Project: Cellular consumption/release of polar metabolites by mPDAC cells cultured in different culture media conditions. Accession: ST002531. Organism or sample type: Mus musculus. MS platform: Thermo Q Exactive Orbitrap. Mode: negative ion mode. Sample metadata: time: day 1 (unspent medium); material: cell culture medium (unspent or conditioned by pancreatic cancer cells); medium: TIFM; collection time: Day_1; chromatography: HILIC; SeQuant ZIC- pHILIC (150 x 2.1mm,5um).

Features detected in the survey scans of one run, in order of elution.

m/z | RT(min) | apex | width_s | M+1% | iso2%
450.952 | 13.25 | 3.4e4 | 35 | - | -
158.945 | 13.25 | 3.3e4 | 85 | - | -
103.005 | 13.25 | 2.1e4 | 37 | - | -
436.138 | 13.27 | 8.1e4 | 12 | - | -
118.052 | 13.27 | 2.0e4 | 48 | - | -
94.994 | 13.31 | 8.6e4 | 14 | - | -
154.967 | 13.33 | 7.6e4 | 13 | - | -
174.949 | 13.33 | 6.9e4 | 56 | - | -
115.922 | 13.33 | 2.3e4 | 26 | - | -
480.155 | 13.35 | 4.1e4 | 10 | - | -
191.014 | 13.37 | 1.3e5 | 22 | - | -
423.976 | 13.37 | 3.1e4 | 8 | - | -
190.995 | 13.37 | 3.0e4 | 16 | - | -
553.760 | 13.37 | 2.3e4 | 8 | - | -
170.084 | 13.37 | 2.1e4 | 24 | - | -
136.045 | 13.41 | 8.1e4 | 10 | - | -
474.846 | 13.41 | 2.1e4 | 39 | - | -
114.021 | 13.41 | 2.0e4 | 103 | - | -
127.949 | 13.43 | 2.1e4 | 36 | - | -
753.672 | 13.43 | 2.0e4 | 17 | - | -
104.004 | 13.45 | 2.9e4 | 13 | - | -
204.915 | 13.45 | 2.4e4 | 41 | - | -
115.005 | 13.47 | 4.5e4 | 7 | - | -
200.988 | 13.47 | 3.0e4 | 56 | - | -
224.918 | 13.47 | 2.7e4 | 47 | - | -
334.976 | 13.47 | 2.5e4 | 10 | - | -
412.095 | 13.47 | 2.3e4 | 51 | - | -
637.966 | 13.49 | 2.9e4 | 28 | - | -
564.241 | 13.49 | 2.6e4 | 27 | - | -
102.188 | 13.51 | 2.2e4 | 10 | - | -
423.938 | 13.54 | 2.8e4 | 34 | - | -
420.858 | 13.54 | 2.4e4 | 29 | - | -
136.045 | 13.56 | 9.1e4 | 21 | - | -
94.994 | 13.58 | 9.2e4 | 5 | - | -
335.905 | 13.58 | 2.5e4 | 15 | - | -
143.109 | 13.58 | 2.3e4 | 57 | - | -
391.912 | 13.58 | 2.1e4 | 12 | - | -
94.978 | 13.60 | 8.3e4 | 33 | - | -
172.952 | 13.60 | 4.7e4 | 29 | - | -
562.862 | 13.60 | 3.2e4 | 32 | - | -
348.915 | 13.60 | 2.7e4 | 15 | - | -
159.495 | 13.62 | 3.5e4 | 16 | - | -
89.044 | 13.62 | 2.7e4 | 15 | - | -
88.512 | 13.62 | 2.3e4 | 22 | - | -
297.975 | 13.62 | 2.0e4 | 26 | - | -
102.188 | 13.64 | 2.5e4 | 10 | - | -
172.967 | 13.66 | 3.9e4 | 17 | - | -
325.187 | 13.66 | 2.5e4 | 35 | - | -
241.059 | 13.68 | 5.7e4 | 12 | - | -
115.005 | 13.68 | 4.1e4 | 23 | - | -
255.884 | 13.68 | 3.5e4 | 33 | - | -
489.071 | 13.68 | 2.2e4 | 16 | - | -
157.052 | 13.68 | 2.0e4 | 105 | - | -
135.946 | 13.70 | 8.3e4 | 38 | - | -
252.926 | 13.70 | 6.0e4 | 36 | - | -
477.086 | 13.70 | 2.6e4 | 33 | - | -
392.867 | 13.70 | 2.3e4 | 38 | - | -
94.994 | 13.72 | 1.2e5 | 13 | - | -
332.862 | 13.72 | 4.5e4 | 53 | - | -
94.972 | 13.72 | 3.6e4 | 5 | - | -
386.037 | 13.72 | 2.2e4 | 11 | - | -
484.883 | 13.74 | 7.9e4 | 39 | - | -
88.512 | 13.74 | 2.1e4 | 16 | - | -
414.879 | 13.76 | 3.3e4 | 33 | - | -
137.942 | 13.76 | 3.2e4 | 33 | - | -
330.904 | 13.76 | 2.7e4 | 24 | - | -
297.920 | 13.76 | 2.6e4 | 65 | - | -
408.903 | 13.76 | 2.3e4 | 36 | - | -
398.876 | 13.76 | 2.2e4 | 38 | - | -
104.004 | 13.78 | 3.1e4 | 17 | - | -
131.995 | 13.80 | 2.9e4 | 29 | - | -
337.901 | 13.80 | 2.2e4 | 50 | - | -
102.188 | 13.80 | 2.2e4 | 22 | - | -
466.873 | 13.80 | 2.1e4 | 35 | - | -
485.138 | 13.80 | 2.0e4 | 36 | - | -
316.850 | 13.84 | 6.0e4 | 25 | - | -
172.952 | 13.84 | 5.5e4 | 36 | - | -
209.069 | 13.84 | 2.5e4 | 24 | - | -
227.131 | 13.84 | 2.3e4 | 12 | - | -
253.886 | 13.84 | 2.2e4 | 88 | - | -
485.883 | 13.84 | 2.2e4 | 42 | - | -
240.873 | 13.86 | 1.2e5 | 41 | - | -
315.851 | 13.86 | 4.6e4 | 38 | - | -
211.933 | 13.88 | 2.6e4 | 42 | - | -
178.055 | 13.88 | 2.0e4 | 21 | - | -
236.872 | 13.90 | 5.1e4 | 39 | - | -
172.972 | 13.92 | 5.5e4 | 28 | - | -
312.852 | 13.92 | 4.7e4 | 32 | - | -
317.851 | 13.92 | 2.8e4 | 21 | - | -
662.396 | 13.92 | 2.4e4 | 19 | - | -
287.914 | 13.92 | 2.2e4 | 38 | - | -
234.874 | 13.94 | 7.4e4 | 47 | - | -
136.938 | 13.94 | 2.8e4 | 40 | - | -
314.850 | 13.96 | 3.0e4 | 48 | - | -
104.004 | 13.96 | 2.9e4 | 10 | - | -
320.853 | 13.96 | 2.5e4 | 38 | - | -
238.872 | 13.98 | 8.4e4 | 40 | - | -
318.851 | 13.98 | 6.4e4 | 45 | - | -
116.036 | 13.98 | 2.0e4 | 13 | - | -
313.934 | 14.00 | 1.5e5 | 66 | - | -
237.873 | 14.00 | 7.7e4 | 50 | - | -
239.873 | 14.00 | 5.2e4 | 40 | - | -
242.875 | 14.00 | 5.2e4 | 29 | - | -
234.930 | 14.00 | 2.5e4 | 98 | - | -
135.032 | 14.00 | 2.0e4 | 18 | - | -
172.967 | 14.02 | 5.2e4 | 13 | - | -
136.938 | 14.02 | 3.4e4 | 55 | - | -
423.986 | 14.02 | 3.1e4 | 8 | - | -
229.082 | 14.02 | 2.8e4 | 17 | - | -
241.088 | 14.02 | 2.4e4 | 18 | - | -
325.086 | 14.04 | 4.7e4 | 17 | - | -
94.978 | 14.06 | 8.8e4 | 25 | - | -
172.971 | 14.06 | 5.7e4 | 7 | - | -
139.977 | 14.06 | 2.1e4 | 50 | - | -
321.063 | 14.06 | 2.0e4 | 19 | - | -
865.185 | 14.06 | 2.0e4 | 11 | - | -
221.156 | 14.06 | 2.0e4 | 12 | - | -
637.976 | 14.08 | 2.8e4 | 23 | - | -
408.669 | 14.08 | 2.7e4 | 57 | - | -
138.021 | 14.08 | 2.5e4 | 13 | - | -
319.066 | 14.10 | 2.2e5 | 21 | - | -
151.120 | 14.10 | 1.4e5 | 18 | - | -
146.047 | 14.10 | 6.6e4 | 60 | - | -
185.092 | 14.10 | 3.4e4 | 15 | - | -
423.945 | 14.10 | 2.9e4 | 7 | - | -
115.005 | 14.12 | 4.6e4 | 25 | - | -
172.953 | 14.14 | 7.0e4 | 33 | - | -
397.044 | 14.14 | 3.2e4 | 18 | - | -
172.971 | 14.16 | 6.8e4 | 5 | - | -
172.939 | 14.16 | 2.9e4 | 13 | - | -
553.728 | 14.16 | 2.1e4 | 8 | - | -
94.973 | 14.18 | 4.3e4 | 5 | - | -
320.067 | 14.18 | 2.6e4 | 21 | - | -
865.169 | 14.20 | 2.1e4 | 25 | - | -
104.005 | 14.22 | 2.9e4 | 30 | - | -
315.930 | 14.22 | 2.0e4 | 52 | - | -
237.952 | 14.24 | 3.4e4 | 77 | - | -
364.892 | 14.24 | 2.2e4 | 71 | - | -
172.967 | 14.26 | 4.8e4 | 20 | - | -
116.026 | 14.26 | 2.0e4 | 20 | - | -
136.045 | 14.28 | 6.2e4 | 28 | - | -
372.974 | 14.28 | 3.0e4 | 14 | - | -
140.073 | 14.28 | 2.1e4 | 51 | - | -
484.883 | 14.32 | 6.9e4 | 23 | 30 | -
209.011 | 14.32 | 3.0e4 | 17 | - | -
562.862 | 14.32 | 2.6e4 | 20 | - | -
335.905 | 14.34 | 2.1e4 | 24 | - | -
137.026 | 14.36 | 2.5e4 | 57 | - | -
335.004 | 14.36 | 2.0e4 | 8 | - | -
371.871 | 14.38 | 2.6e4 | 118 | - | -
294.891 | 14.38 | 2.4e4 | 139 | - | -
137.942 | 14.38 | 2.1e4 | 29 | - | -
224.918 | 14.38 | 2.1e4 | 30 | - | -
172.972 | 14.40 | 6.6e4 | 19 | - | -
136.045 | 14.40 | 5.0e4 | 7 | - | -
489.071 | 14.40 | 2.0e4 | 45 | - | -
314.933 | 14.44 | 2.5e4 | 29 | - | -
662.393 | 14.44 | 2.1e4 | 16 | - | -
637.964 | 14.46 | 3.0e4 | 8 | - | -
423.934 | 14.48 | 3.6e4 | 10 | - | -
136.045 | 14.52 | 5.0e4 | 10 | - | -
156.068 | 14.52 | 2.0e4 | 38 | - | -
172.967 | 14.54 | 6.2e4 | 19 | - | -
77.015 | 14.54 | 5.1e4 | 38 | - | -
391.911 | 14.54 | 2.8e4 | 14 | - | -
215.965 | 14.54 | 2.1e4 | 24 | - | -
263.109 | 14.56 | 3.8e4 | 26 | - | -
175.956 | 14.56 | 3.7e4 | 32 | - | -
236.955 | 14.58 | 5.4e4 | 66 | - | -
94.990 | 14.58 | 3.4e4 | 11 | - | -
135.031 | 14.58 | 2.0e4 | 36 | - | -
201.108 | 14.60 | 1.7e5 | 20 | - | -
241.101 | 14.60 | 4.6e4 | 23 | - | -
307.073 | 14.60 | 4.3e4 | 16 | - | -
285.091 | 14.60 | 3.6e4 | 21 | - | -
104.004 | 14.60 | 3.4e4 | 6 | - | -
353.093 | 14.60 | 2.2e4 | 18 | - | -
194.917 | 14.60 | 2.1e4 | 11 | - | -
136.100 | 14.62 | 1.4e5 | 19 | - | -
172.952 | 14.62 | 7.7e4 | 42 | - | -
523.383 | 14.62 | 2.0e4 | 35 | - | -
178.123 | 14.64 | 9.8e4 | 19 | - | -
94.972 | 14.64 | 4.2e4 | 17 | - | -
172.938 | 14.64 | 2.6e4 | 18 | - | -
403.223 | 14.64 | 2.6e4 | 14 | - | -
423.996 | 14.64 | 2.6e4 | 7 | - | -
180.123 | 14.66 | 3.7e4 | 16 | - | -
381.241 | 14.66 | 3.6e4 | 12 | - | -
359.259 | 14.66 | 2.7e4 | 14 | - | -
160.951 | 14.66 | 2.4e4 | 106 | - | -
136.045 | 14.68 | 4.4e4 | 7 | - | -
173.106 | 14.68 | 3.7e4 | 18 | - | -
235.923 | 14.68 | 2.3e4 | 24 | - | -
340.991 | 14.68 | 2.0e4 | 14 | - | -
159.496 | 14.70 | 3.5e4 | 11 | - | -
127.012 | 14.70 | 2.3e4 | 19 | - | -
637.977 | 14.72 | 3.8e4 | 14 | - | -
104.004 | 14.72 | 2.8e4 | 6 | - | -
172.980 | 14.72 | 2.0e4 | 10 | - | -
436.949 | 14.76 | 2.1e4 | 19 | - | -
